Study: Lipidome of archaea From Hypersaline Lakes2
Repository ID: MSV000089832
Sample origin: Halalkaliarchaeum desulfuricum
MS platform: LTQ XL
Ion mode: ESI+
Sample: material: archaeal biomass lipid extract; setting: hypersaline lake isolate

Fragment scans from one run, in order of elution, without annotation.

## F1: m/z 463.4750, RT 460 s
strong (>30%): 133.154 239.175
medium (5-30%): 177.175 221.199 240.222 313.314 314.339 357.253 375.413 419.457 445.343 461.415
weak (<5%): 97.067 111.075 151.148 195.159 358.352 443.317

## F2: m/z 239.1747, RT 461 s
strong (>30%): 89.100 151.143 177.163
weak (<5%): 90.100 151.860 177.954

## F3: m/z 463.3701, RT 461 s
strong (>30%): 133.110 239.200
medium (5-30%): 177.195 221.233 240.229 269.278 313.317 357.248 419.428
weak (<5%): 111.153 151.108 195.222 358.286 375.355

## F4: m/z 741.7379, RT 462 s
strong (>30%): 705.557 723.591
medium (5-30%): 225.266 493.389 511.442 517.615 529.460 545.548 563.529 581.488 649.650 665.605 669.695 682.732 683.565 687.635 688.704 706.688 721.586 724.665 739.430
weak (<5%): 451.371

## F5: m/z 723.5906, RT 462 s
strong (>30%): 687.727 705.619
medium (5-30%): 373.381 493.492 511.492 545.566 563.598 581.417 669.662 688.729 703.611 704.700 706.654
weak (<5%): 301.222 549.586 567.644 721.696

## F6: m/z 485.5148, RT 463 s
strong (>30%): 485.518
medium (5-30%): 465.430 466.419 467.370 468.293 469.323 483.488
weak (<5%): 175.206 251.016 260.915 282.712 285.326 299.069 335.299 337.183 338.228 403.439 409.479 423.439 428.425 438.537 449.374

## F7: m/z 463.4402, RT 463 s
strong (>30%): 133.096 239.216
medium (5-30%): 177.116 240.225 313.264 357.265 358.334 375.388 419.456 445.362 461.443
weak (<5%): 134.169 151.163 195.219 314.389 443.294 444.388 447.397

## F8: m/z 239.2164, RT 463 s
strong (>30%): 133.144
medium (5-30%): 89.039 177.183 221.248
weak (<5%): 134.025

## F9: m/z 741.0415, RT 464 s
strong (>30%): 705.626 723.559
medium (5-30%): 225.202 493.489 495.398 517.515 529.414 545.514 563.477 581.365 665.646 669.651 682.618 683.558 687.618 721.652 724.682
weak (<5%): 477.515 513.287 649.621 681.662 706.717

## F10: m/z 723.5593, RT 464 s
strong (>30%): 705.501
medium (5-30%): 511.413 563.513 567.573 581.572 687.719 703.436 704.424
weak (<5%): 493.497 545.586 549.649 665.759 706.800 721.779

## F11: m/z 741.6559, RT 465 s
strong (>30%): 687.612 705.578 723.096 723.718 724.655
medium (5-30%): 225.242 451.522 493.517 511.433 517.424 529.535 545.494 549.599 563.520 581.485 649.646 669.722 682.580 683.551 688.681 706.560 739.535

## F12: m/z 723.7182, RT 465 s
strong (>30%): 705.615
medium (5-30%): 511.481 563.472 581.541 687.703 703.563 704.513 706.778
weak (<5%): 373.420 493.558 545.429 549.463 669.559 688.675

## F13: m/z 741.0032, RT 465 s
strong (>30%): 705.607 723.646
medium (5-30%): 225.207 493.412 511.495 517.550 529.437 545.618 563.636 581.475 669.726 682.563 683.727 687.554 721.503 722.607 724.733
weak (<5%): 549.552 649.647 665.693 681.619 738.894

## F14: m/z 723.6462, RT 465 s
strong (>30%): 687.612 705.700
medium (5-30%): 343.408 411.298 511.447 513.475 563.599 581.599 669.554 703.523 704.622 706.689
weak (<5%): 275.336 373.389 444.309 545.640 567.618 631.493 649.683

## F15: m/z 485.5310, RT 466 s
strong (>30%): 465.438 466.536 467.428 483.460
medium (5-30%): 233.162 237.276 239.118 275.072 291.284 337.360 385.311 423.305 424.266 425.324 427.138 439.418 449.305 450.452 451.431 468.437 469.350
weak (<5%): 299.182

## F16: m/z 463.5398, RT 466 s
strong (>30%): 133.149 239.160
medium (5-30%): 221.180 240.224 269.133 313.266 357.237 377.283 419.302 443.438 445.422 447.416 461.408
weak (<5%): 134.063 195.230 225.153 314.266 358.364 427.354 444.664 446.363

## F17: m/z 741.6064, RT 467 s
strong (>30%): 705.528 723.589
medium (5-30%): 451.388 493.534 511.441 517.471 529.483 545.567 563.493 581.523 647.627 649.687 669.664 682.766 683.620 687.628 688.788 706.535 721.720 724.704 739.564
weak (<5%): 665.510

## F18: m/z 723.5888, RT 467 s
strong (>30%): 687.724 705.655
medium (5-30%): 373.312 511.565 549.550 563.406 567.481 581.494 688.646 703.332 704.868 706.689
weak (<5%): 249.227 329.398 343.387 493.292 513.515 545.592 579.796 647.670 669.712 721.715

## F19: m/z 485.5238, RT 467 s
strong (>30%): 466.378 467.482 483.435
medium (5-30%): 177.166 239.225 295.172 299.162 300.219 337.158 343.371 381.299 385.413 423.168 465.331 468.511 469.322
weak (<5%): 283.325 315.235 325.398 382.396 425.366 449.396

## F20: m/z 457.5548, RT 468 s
strong (>30%): 457.552
medium (5-30%): 437.458 438.410 439.363 440.479 455.445
weak (<5%): 176.938 229.242 249.298 307.311 317.336 325.376 328.717 339.284 398.439 403.206 420.412 421.318 422.262 423.356 427.203 441.411

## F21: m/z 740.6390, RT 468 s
strong (>30%): 687.718 705.560 723.662
medium (5-30%): 225.223 511.424 517.532 529.477 545.441 563.560 581.584 669.702 681.761 682.670 683.604 721.678 722.910
weak (<5%): 421.442 451.432 493.492 513.498 549.577 647.685

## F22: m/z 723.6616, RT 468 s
strong (>30%): 687.682 705.643
medium (5-30%): 421.452 497.505 511.518 563.647 581.434 669.688 703.492 704.575 721.690
weak (<5%): 373.348 385.391 493.499 523.435 545.693 549.435 567.461 677.615

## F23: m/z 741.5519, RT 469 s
strong (>30%): 687.658 705.563 723.648
medium (5-30%): 225.244 451.354 493.520 511.407 529.460 545.565 563.446 581.493 649.651 665.494 669.657 682.601 683.660 688.704 706.578 721.614 722.877 724.619 739.524

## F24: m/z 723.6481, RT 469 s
strong (>30%): 687.567 705.686
medium (5-30%): 511.540 563.712 581.602 688.709 703.973 704.886 706.733
weak (<5%): 225.188 287.265 493.520 495.496 509.768 517.438 567.575 669.556

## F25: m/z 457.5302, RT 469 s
strong (>30%): 437.444 438.539 439.368 440.349 455.427
medium (5-30%): 211.201 251.143 253.072 329.211 339.224 350.407 357.227 368.689 396.735 398.886 404.340 414.181 421.320 425.360 441.395
weak (<5%): 247.305 340.267

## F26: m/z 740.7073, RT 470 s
strong (>30%): 705.545 723.545
medium (5-30%): 225.268 451.542 493.500 511.552 517.695 529.512 545.514 563.650 581.525 681.596 682.568 683.617 687.580 721.627
weak (<5%): 369.354 495.590 549.668 648.520 649.677 669.689

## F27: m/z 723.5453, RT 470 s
strong (>30%): 687.673 705.565
medium (5-30%): 511.504 563.520 581.600 669.634 703.447
weak (<5%): 225.214 429.471 493.521 549.518 567.599 631.794 677.517 721.577

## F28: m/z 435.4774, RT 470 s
strong (>30%): 133.125 239.225
medium (5-30%): 89.065 177.171 221.240 240.278 241.300 285.246 329.220 330.232 391.390 417.300 433.499
weak (<5%): 111.118 151.085 195.227 286.351 347.388 415.278 416.401

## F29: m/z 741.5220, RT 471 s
strong (>30%): 705.565 723.670
medium (5-30%): 207.249 493.412 511.513 517.513 529.555 545.425 563.577 581.452 649.600 665.550 669.676 682.497 683.636 687.567 688.621 706.641 721.606 722.590 724.595 739.486

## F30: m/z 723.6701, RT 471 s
strong (>30%): 705.590
medium (5-30%): 225.268 511.343 563.504 567.548 581.549 687.632 688.816 703.518 704.656 706.613
weak (<5%): 373.406 429.508 447.525 513.217 545.541

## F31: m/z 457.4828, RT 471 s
strong (>30%): 457.483
medium (5-30%): 421.425 437.368 438.344 439.404 440.393 455.434
weak (<5%): 147.172 211.241 219.266 229.191 230.237 313.239 317.202 329.406 331.291 357.282 381.408 395.455 396.327 399.395 423.368

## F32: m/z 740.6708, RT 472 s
strong (>30%): 705.719 723.654
medium (5-30%): 225.287 493.486 511.507 517.599 529.594 545.639 563.519 581.527 664.607 669.692 681.713 682.588 683.658 687.617 721.549 722.590
weak (<5%): 369.392 421.367 521.511 567.512

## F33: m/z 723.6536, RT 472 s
strong (>30%): 687.618 705.623
medium (5-30%): 511.468 563.477 581.644 703.572 704.554 721.598
weak (<5%): 225.235 373.442 493.568 495.495 539.593 545.570 549.495 561.811 567.572 669.530

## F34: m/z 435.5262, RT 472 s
strong (>30%): 133.091 239.245
medium (5-30%): 177.164 221.152 240.170 241.295 285.321 329.240 391.467
weak (<5%): 195.242 330.252 347.318 415.352 417.349 433.275

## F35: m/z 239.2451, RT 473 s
strong (>30%): 134.083 195.176 221.207
medium (5-30%): 178.180

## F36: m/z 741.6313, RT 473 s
strong (>30%): 705.582 723.536
medium (5-30%): 225.211 369.382 451.518 493.561 511.506 517.540 529.439 563.462 581.594 582.584 649.588 665.651 669.727 682.268 683.570 687.658 688.672 706.750 724.558 739.640

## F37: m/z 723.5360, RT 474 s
strong (>30%): 687.675 705.596
medium (5-30%): 373.318 493.391 511.402 563.575 581.539 669.832 703.719 704.890 706.698
weak (<5%): 369.242 421.443 495.531 496.659 545.493 564.629 582.652 599.828 665.576 688.733

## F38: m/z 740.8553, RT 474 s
strong (>30%): 705.671 723.651
medium (5-30%): 451.478 493.493 517.621 529.437 563.599 581.502 649.582 669.625 682.534 683.547 687.557 721.423 722.609 724.835
weak (<5%): 209.264 301.296 369.362 545.739 648.564 681.523

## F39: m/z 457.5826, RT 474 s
strong (>30%): 438.484 439.436 455.386
medium (5-30%): 229.205 329.342 357.369 397.275 421.179 437.394 440.452 441.355
weak (<5%): 261.255 293.281 321.182 339.276 359.347 379.465 381.404 396.268 403.305 423.387

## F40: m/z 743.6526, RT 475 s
strong (>30%): 705.565 723.612 724.556
medium (5-30%): 225.180 451.520 511.265 513.536 517.515 529.470 545.460 563.477 564.540 581.473 582.612 669.668 683.497 687.676 688.648 706.678 707.748 725.716 741.583

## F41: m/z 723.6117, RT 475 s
strong (>30%): 705.645 706.678
medium (5-30%): 511.423 563.628 564.584 581.513 687.549 688.578
weak (<5%): 313.272 421.417 433.500 493.425 495.443 513.610 521.498 549.523 567.566 669.661

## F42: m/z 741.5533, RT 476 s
strong (>30%): 705.625 723.627
medium (5-30%): 225.206 451.497 493.398 511.481 529.516 545.501 563.594 581.528 649.700 665.658 669.769 682.596 683.585 687.564 688.664 704.999 706.644 724.649 739.532
weak (<5%): 549.465

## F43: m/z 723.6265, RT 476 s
strong (>30%): 687.621 705.740
medium (5-30%): 511.661 549.591 563.592 581.582 669.792 688.673 703.924 704.831 706.745
weak (<5%): 225.276 495.398 513.465 531.594 539.463 564.568 631.851 686.980

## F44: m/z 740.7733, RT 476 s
strong (>30%): 705.562 723.571
medium (5-30%): 225.178 451.474 493.498 511.603 517.534 529.582 545.600 563.509 581.545 682.527 683.623 687.665 721.594
weak (<5%): 209.248 369.427 495.604 549.523 664.633 669.758 704.823

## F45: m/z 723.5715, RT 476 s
strong (>30%): 687.622 705.699
medium (5-30%): 225.173 563.612 581.543 669.678 703.604 704.770 721.518
weak (<5%): 341.382 373.410 545.722 567.385 706.507

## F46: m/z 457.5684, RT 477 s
strong (>30%): 437.458 439.357 455.527
medium (5-30%): 193.124 229.239 295.360 329.305 341.347 397.338 403.456 421.392 423.432 440.406 441.435
weak (<5%): 226.278 299.339 300.358 301.369 313.285 395.455 409.420 410.206

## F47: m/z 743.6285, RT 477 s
strong (>30%): 705.617 723.714 724.645
medium (5-30%): 225.266 369.423 511.453 517.481 529.514 545.597 563.506 564.513 581.556 582.525 649.617 669.705 683.646 687.618 688.587 706.630 707.621 725.626 741.647

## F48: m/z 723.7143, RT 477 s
strong (>30%): 687.654 705.556 706.712
medium (5-30%): 225.239 429.521 493.494 511.430 512.528 537.526 545.545 563.687 564.567 581.587 582.572 669.809 688.760 689.583
weak (<5%): 367.451 521.535 567.540 613.621 707.673

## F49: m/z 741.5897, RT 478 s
strong (>30%): 705.583 723.581
medium (5-30%): 225.194 493.503 511.453 529.566 545.592 563.577 581.544 647.498 649.699 665.604 669.687 682.526 683.693 687.586 688.716 706.685 721.629 724.664 739.561
weak (<5%): 549.631

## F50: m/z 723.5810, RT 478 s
strong (>30%): 687.622 705.749
medium (5-30%): 493.483 511.508 513.535 523.632 545.520 549.495 563.550 581.360 705.057 706.694
weak (<5%): 291.342 419.306 421.348 433.275 531.586 564.617 567.547 647.764 688.569 703.845

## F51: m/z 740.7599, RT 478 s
strong (>30%): 705.681 723.654
medium (5-30%): 225.207 451.507 493.489 511.584 517.619 529.421 545.630 563.627 581.499 649.583 669.684 682.499 683.675 687.606 705.054 721.484 722.845
weak (<5%): 207.046 549.512 681.477

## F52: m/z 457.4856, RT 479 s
strong (>30%): 438.458 439.360 440.334 455.484
medium (5-30%): 195.242 225.182 305.156 317.205 339.230 357.185 381.377 395.362 398.461 399.387 400.264 403.393 411.361 419.164 421.370 423.359 437.452 441.393

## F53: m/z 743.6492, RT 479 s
strong (>30%): 705.599 723.659 724.580
medium (5-30%): 225.244 451.391 511.327 513.528 517.461 529.375 545.505 563.540 581.653 582.618 649.674 669.763 683.629 687.683 688.643 706.607 707.577 725.606 741.692

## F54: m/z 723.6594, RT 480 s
strong (>30%): 687.702 705.609 706.733
medium (5-30%): 493.566 511.505 563.640 581.621 669.755 688.652
weak (<5%): 233.227 509.695 539.532 549.550 567.617 582.696 707.866

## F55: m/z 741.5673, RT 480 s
strong (>30%): 687.560 705.611 723.575
medium (5-30%): 225.163 369.427 451.528 493.446 511.424 517.582 529.468 545.505 563.609 581.579 649.601 665.560 669.715 682.613 683.689 706.615 721.636 724.746 739.540

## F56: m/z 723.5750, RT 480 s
strong (>30%): 687.599 705.596
medium (5-30%): 511.509 563.491 567.641 581.578 706.682
weak (<5%): 373.307 489.545 513.579 545.657 549.561 631.689 647.245 665.519 669.966 686.710 688.731 703.653

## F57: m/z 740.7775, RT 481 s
strong (>30%): 705.733 723.525
medium (5-30%): 511.525 517.537 529.526 563.570 581.530 669.643 682.570 683.575 687.662 721.648
weak (<5%): 421.339 493.602 513.624 545.652 549.458 624.616 635.625 648.519 649.675 724.590

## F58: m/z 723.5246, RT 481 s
strong (>30%): 687.566 705.654
medium (5-30%): 511.588 563.685 567.659 581.572 703.628
weak (<5%): 373.252 495.490 549.537 617.408 669.680

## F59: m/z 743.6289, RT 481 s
strong (>30%): 705.636 723.608 724.602
medium (5-30%): 225.166 451.537 493.541 511.458 517.476 529.459 545.439 563.488 564.431 581.512 582.592 669.707 683.484 687.626 688.646 706.633 707.676 725.607 741.554

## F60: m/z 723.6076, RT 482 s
strong (>30%): 687.652 705.701 706.660
medium (5-30%): 511.469 563.599 669.532 688.575
weak (<5%): 493.553 512.558 545.497 549.778 564.643 567.483 581.576 631.533
